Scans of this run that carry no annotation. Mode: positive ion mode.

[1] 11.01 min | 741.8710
big peaks: m/z 117.0865 / 157.1185 / 175.1292 / 309.2746
mid-size peaks: m/z 99.0773 / 115.0714 / 186.1206 / 215.1626 / 233.1725 / 234.1824 / 235.1633 / 244.1646 / 270.7118 / 291.2126 / 307.2510 / 313.1938 / 389.2633 / 398.2749 / 447.2874 / 467.3026 / 483.3666 / 495.3156 / 505.3323 / 544.5028 / 562.5308 / 563.3734 / 563.5133 / 621.4139 / 679.4500 / 680.4595 / 724.5662 / 737.5009 / 738.5543 / 738.5953 / 739.5756
small peaks: m/z 583.8848

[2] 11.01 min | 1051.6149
big peaks: m/z 1051.6149
mid-size peaks: m/z 1049.6022
small peaks: m/z 123.0410 / 158.9629 / 283.2558 / 291.1716 / 308.2759 / 319.2591 / 334.9957 / 420.2509 / 453.0298 / 454.0354 / 471.0395 / 493.2792 / 509.0925 / 566.1630 / 584.1641 / 629.3228 / 639.2119 / 640.2275 / 641.2357 / 652.5945 / 695.2941 / 697.3026 / 751.3934 / 826.4350 / 853.4022 / 855.6264 / 868.8989 / 957.5648 / 958.5640 / 963.1508 / 964.7462 / 1021.6519 / 1021.7352 / 1049.2224

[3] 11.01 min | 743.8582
big peaks: m/z 309.2763
small peaks: m/z 115.0714 / 117.0870 / 157.1176 / 175.1290 / 184.0686 / 186.1194 / 206.1369 / 215.1469 / 233.1699 / 273.1844 / 291.2150 / 302.2089 / 307.2614 / 310.2774 / 349.2597 / 380.2357 / 389.2523 / 409.2556 / 438.2825 / 447.2923 / 467.8164 / 505.3363 / 525.3505 / 544.5052 / 554.3610 / 562.5128 / 563.3683 / 621.4114 / 679.4611 / 680.4655 / 724.5760 / 737.5023 / 740.5907 / 741.5731

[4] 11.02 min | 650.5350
big peaks: m/z 337.1023
mid-size peaks: m/z 338.1058
small peaks: m/z 109.0990 / 255.2301 / 263.2374 / 279.2341 / 335.2498 / 337.2711 / 353.2648 / 615.4921

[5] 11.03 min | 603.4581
big peaks: m/z 319.1850
mid-size peaks: m/z 603.4564
small peaks: m/z 320.1912 / 444.3532

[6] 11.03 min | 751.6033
big peaks: m/z 227.1967 / 751.6016
small peaks: m/z 228.2023 / 271.2245 / 307.2658 / 308.2603 / 309.2786 / 310.2815 / 311.2890 / 361.2745 / 748.5675 / 749.5532

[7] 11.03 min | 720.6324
big peaks: m/z 283.2606
mid-size peaks: m/z 284.2646 / 307.2612
small peaks: m/z 308.2620 / 720.6353

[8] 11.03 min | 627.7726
big peaks: m/z 117.0862 / 175.1283 / 233.1709 / 389.2494 / 447.2929 / 505.3311 / 563.3741 / 621.4172
mid-size peaks: m/z 157.1032 / 157.1172 / 186.1181 / 215.1454 / 255.1501 / 273.1841 / 279.1893 / 283.2575 / 291.2164 / 313.1963 / 331.2073 / 342.2142 / 371.2332 / 387.2399 / 409.2631 / 429.2804 / 438.2828 / 438.7904 / 439.2812 / 448.2943 / 467.3083 / 467.8102 / 503.3130 / 506.3369 / 619.3958 / 622.4271 / 625.4595 / 625.4765

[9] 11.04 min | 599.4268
big peaks: m/z 319.1865 / 443.3438
mid-size peaks: m/z 151.1092 / 485.3510
small peaks: m/z 109.0609 / 121.0605 / 123.0781 / 131.0792 / 133.0934 / 143.0744 / 152.1107 / 153.0869 / 163.1078 / 178.1132 / 179.0988 / 187.1038 / 205.1593 / 205.1801 / 215.1799 / 261.1861 / 264.2660 / 285.1373 / 289.1329 / 321.2407 / 323.2487 / 343.2176 / 344.2214 / 365.1280 / 411.3582 / 443.2954 / 444.3484 / 445.3578 / 596.4915 / 597.4445 / 597.4854 / 599.4270

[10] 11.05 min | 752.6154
big peaks: m/z 227.1976 / 752.6072
mid-size peaks: m/z 228.2025
small peaks: m/z 175.0921 / 307.2612 / 411.3580 / 749.5475

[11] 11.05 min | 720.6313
big peaks: m/z 283.2598
mid-size peaks: m/z 284.2643 / 307.2600
small peaks: m/z 184.0693 / 308.2626 / 309.2716

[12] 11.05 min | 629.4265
big peaks: m/z 283.2609
mid-size peaks: m/z 117.0864 / 307.2618 / 389.2503 / 409.2635 / 447.2874 / 505.3321 / 621.4195
small peaks: m/z 99.0800 / 186.1218 / 215.1398 / 233.1736 / 273.1832 / 284.2645 / 291.2117 / 319.1863 / 325.1955 / 331.2178 / 335.2518 / 351.2241 / 371.2464 / 438.2898 / 438.7869 / 448.2925 / 467.3087 / 496.3246 / 503.3283 / 506.3301 / 525.3491 / 563.3766 / 564.3725 / 619.3986 / 626.4794 / 627.4550 / 627.4946

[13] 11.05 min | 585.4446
big peaks: m/z 301.1733
mid-size peaks: m/z 302.1827 / 329.2057 / 585.4454
small peaks: m/z 95.0800 / 189.1290 / 203.1852 / 209.1072 / 216.1047 / 233.1115 / 251.1174 / 261.1481 / 275.1636 / 283.2641 / 285.2416 / 299.1606 / 303.1505 / 303.1807 / 304.1997 / 305.1684 / 323.3000 / 379.2477 / 551.4900 / 569.4865 / 582.5082 / 583.4643

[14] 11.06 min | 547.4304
big peaks: m/z 235.1265
mid-size peaks: m/z 233.1126 / 236.1284 / 261.1411 / 337.1034 / 547.4258
small peaks: m/z 101.0525 / 113.0536 / 135.0894 / 137.0913 / 188.0609 / 189.1561 / 199.1692 / 221.1117 / 227.1975 / 267.2930 / 289.1802 / 338.0975 / 377.1960 / 402.3174 / 545.4116

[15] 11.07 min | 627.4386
big peaks: m/z 117.0872 / 175.1287 / 233.1723 / 389.2485 / 447.2913 / 505.3311 / 621.4161
mid-size peaks: m/z 115.0693 / 157.1166 / 186.1194 / 215.1436 / 273.1824 / 291.2143 / 313.1942 / 331.2057 / 335.2526 / 380.2415 / 387.2284 / 409.2673 / 445.2720 / 448.2892 / 487.3215 / 503.3239 / 561.3563 / 563.3751 / 564.3817 / 622.4175 / 625.4825
small peaks: m/z 235.1543 / 307.2594 / 390.2495 / 438.2862 / 467.3071 / 496.3314 / 506.3373 / 624.4604

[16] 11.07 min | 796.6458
big peaks: m/z 227.1973
mid-size peaks: m/z 228.2022 / 796.6381
small peaks: m/z 117.0873 / 157.1183 / 175.1293 / 177.1101 / 184.0695 / 233.1716 / 447.2925 / 505.3266 / 563.3703 / 621.4139 / 679.4590 / 680.4671 / 737.5054

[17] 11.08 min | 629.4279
big peaks: m/z 283.2609 / 629.4255
mid-size peaks: m/z 186.1218 / 331.2096 / 335.2574 / 389.2489 / 447.2899 / 505.3348 / 563.3719 / 621.4157
small peaks: m/z 117.0859 / 175.1283 / 215.1401 / 233.1702 / 291.2188 / 307.2559 / 313.1993 / 325.1925 / 336.2572 / 342.2158 / 351.2214 / 371.2415 / 380.2437 / 409.2685 / 409.7659 / 438.2891 / 445.2776 / 448.2971 / 467.3112 / 467.8195 / 496.3256 / 503.3179 / 525.3502 / 564.3738 / 623.4343 / 627.4474

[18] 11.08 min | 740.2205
big peaks: m/z 117.0883 / 175.1283 / 233.1700
mid-size peaks: m/z 99.0761 / 157.1133 / 173.1125 / 186.1212 / 215.1393 / 244.1627 / 273.1818 / 283.2600 / 349.2575 / 389.2473 / 447.2876 / 496.3277 / 505.3302 / 545.3632 / 562.5135 / 563.3703 / 621.4113 / 679.4583 / 737.4973 / 737.5480
small peaks: m/z 123.1139 / 191.1240 / 206.1360 / 234.1750 / 251.1823 / 262.2480 / 380.2418 / 438.7860 / 483.3312 / 599.4683 / 622.4322 / 737.5999 / 738.6140

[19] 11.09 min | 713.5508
big peaks: m/z 713.5474
mid-size peaks: m/z 323.2564
small peaks: m/z 100.1166 / 135.1171 / 147.0687 / 151.1058 / 189.1595 / 227.1982 / 228.1977 / 229.2072 / 231.2028 / 239.1427 / 256.1805 / 275.1926 / 289.1487 / 306.2502 / 307.2536 / 309.2556 / 317.1930 / 328.2361 / 355.0664 / 355.2620 / 399.2094 / 403.2431 / 413.2708 / 430.2814 / 475.3502 / 584.4313 / 645.4557 / 646.4473 / 646.4869 / 709.5591 / 710.5622 / 710.6105 / 711.0440 / 711.5551

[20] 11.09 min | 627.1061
big peaks: m/z 117.0870 / 175.1315 / 186.1211 / 233.1728 / 389.2492 / 447.2890 / 505.3344 / 563.3774 / 621.4203
mid-size peaks: m/z 115.0706 / 157.0988 / 157.1199 / 177.1170 / 215.1428 / 291.2141 / 307.2618 / 313.1944 / 325.1950 / 331.2109 / 335.2555 / 371.2335 / 380.2453 / 409.2657 / 438.2866 / 448.2960 / 496.3252 / 503.3169 / 506.3374 / 564.3789 / 622.4221 / 623.4631 / 624.4686 / 625.4796
small peaks: m/z 185.1119 / 387.2331 / 525.3492

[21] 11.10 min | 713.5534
big peaks: m/z 713.5527
mid-size peaks: m/z 227.1983 / 323.2565 / 711.5610
small peaks: m/z 147.0809 / 168.1386 / 175.1476 / 183.0966 / 187.1389 / 191.1745 / 197.1904 / 228.1997 / 229.1984 / 247.0503 / 279.2357 / 289.1615 / 295.1957 / 307.2630 / 309.2522 / 310.2751 / 318.1953 / 389.2324 / 399.2179 / 404.2528 / 424.2876 / 429.2609 / 431.2721 / 495.3967 / 645.4540 / 646.4637 / 647.4733 / 655.4996 / 696.5392 / 709.5596 / 710.5908 / 711.5211

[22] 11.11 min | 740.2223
big peaks: m/z 175.1307 / 233.1734 / 737.5124
mid-size peaks: m/z 115.0707 / 117.0896 / 137.1009 / 157.1177 / 176.1373 / 186.1254 / 193.1426 / 215.1388 / 291.2152 / 349.2505 / 389.2551 / 409.2559 / 447.2946 / 448.2939 / 465.3317 / 503.3046 / 505.3362 / 525.3486 / 563.3771 / 621.4246 / 622.4252 / 661.4484 / 674.5046 / 679.4649 / 737.5741 / 738.5142
small peaks: m/z 197.1105 / 206.1364 / 331.2078 / 364.2568 / 467.3055 / 564.3695 / 583.3928

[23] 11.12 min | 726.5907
big peaks: m/z 723.5721 / 726.5909
mid-size peaks: m/z 262.2490 / 724.5771
small peaks: m/z 133.0939 / 157.0956 / 165.1100 / 227.1200 / 227.1977 / 263.2503 / 280.2613 / 283.2573 / 284.2679 / 285.2613 / 309.2764 / 310.2721 / 339.2884 / 434.3188 / 471.2967 / 471.3464 / 528.5056 / 546.5208 / 547.5183 / 655.4948 / 656.4883 / 657.4905 / 673.5843 / 708.5577 / 722.5630

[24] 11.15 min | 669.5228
big peaks: m/z 669.5276
mid-size peaks: m/z 323.2559 / 325.1938
small peaks: m/z 149.0513 / 190.0226 / 195.1185 / 227.1964 / 228.1896 / 231.0868 / 235.1271 / 252.1973 / 261.2220 / 264.1693 / 277.1729 / 289.2472 / 299.1602 / 305.2443 / 306.2426 / 307.2612 / 309.2750 / 324.2539 / 329.0890 / 329.2430 / 357.2816 / 358.2869 / 365.1306 / 366.1482 / 385.1973 / 385.2248 / 387.2365 / 532.4533 / 535.4327 / 635.5398 / 666.5406 / 667.4506 / 667.5484

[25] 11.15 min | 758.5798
big peaks: m/z 758.5798
mid-size peaks: m/z 227.1998 / 307.2592 / 323.2557 / 445.2275
small peaks: m/z 175.1484 / 177.1121 / 184.0728 / 216.9176 / 228.1987 / 229.2053 / 234.1316 / 243.2077 / 246.1203 / 259.1610 / 282.2507 / 283.2509 / 309.2734 / 313.2346 / 319.1945 / 325.2096 / 328.2710 / 353.2289 / 373.7422 / 390.1727 / 415.2044 / 438.2418 / 472.3160 / 507.2937 / 573.4681 / 629.5425 / 728.5654 / 754.5576 / 755.4919 / 755.5635 / 756.5632

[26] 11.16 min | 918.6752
big peaks: m/z 117.0857 / 175.1299 / 916.6296 / 917.1254
mid-size peaks: m/z 87.0379 / 157.1194 / 166.1213 / 176.1331 / 206.1392 / 233.1757 / 235.1791 / 245.1652 / 255.1517 / 273.1848 / 291.2145 / 307.2602 / 320.2354 / 331.2227 / 349.2555 / 357.7650 / 367.2662 / 425.3166 / 437.3286 / 476.3412 / 505.3269 / 564.3841 / 733.5526 / 737.4877 / 737.5228 / 748.5740 / 853.5799 / 911.6300 / 915.1545 / 915.6423 / 915.6883 / 916.7220

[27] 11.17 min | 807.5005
big peaks: m/z 493.3848
mid-size peaks: m/z 337.1045 / 494.3904
small peaks: m/z 283.2627 / 307.2575 / 309.2772 / 338.1057 / 381.2587 / 495.3869 / 803.5530

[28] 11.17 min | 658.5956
big peaks: m/z 309.2763
mid-size peaks: m/z 310.2791 / 655.4878 / 656.4948
small peaks: m/z 231.0675 / 307.2611 / 311.2840 / 319.2176 / 345.2379 / 403.2361

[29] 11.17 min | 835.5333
big peaks: m/z 365.1338 / 493.3846
mid-size peaks: m/z 494.3873
small peaks: m/z 117.0900 / 309.2768 / 366.1369 / 495.3948

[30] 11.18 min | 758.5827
big peaks: m/z 758.5844
mid-size peaks: m/z 184.0685 / 227.1988 / 283.2597 / 323.2584 / 755.5781
small peaks: m/z 131.0638 / 157.1165 / 180.1450 / 186.1228 / 195.0948 / 199.0915 / 205.1605 / 211.1633 / 229.2092 / 247.1983 / 250.2474 / 263.2126 / 283.1670 / 287.1236 / 291.1550 / 307.2613 / 308.2600 / 309.2770 / 324.2607 / 345.2016 / 427.3663 / 445.2271 / 446.2339 / 459.3548 / 475.2979 / 486.3425 / 662.4312 / 738.5354 / 754.6250 / 756.5753

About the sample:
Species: Homo sapiens
Mass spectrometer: maXis
Study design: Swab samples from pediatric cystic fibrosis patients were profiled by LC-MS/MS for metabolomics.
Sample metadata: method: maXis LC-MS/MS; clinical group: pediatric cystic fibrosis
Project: Pediatric CF samples
Tags: Cystic fibrosis, pediatric
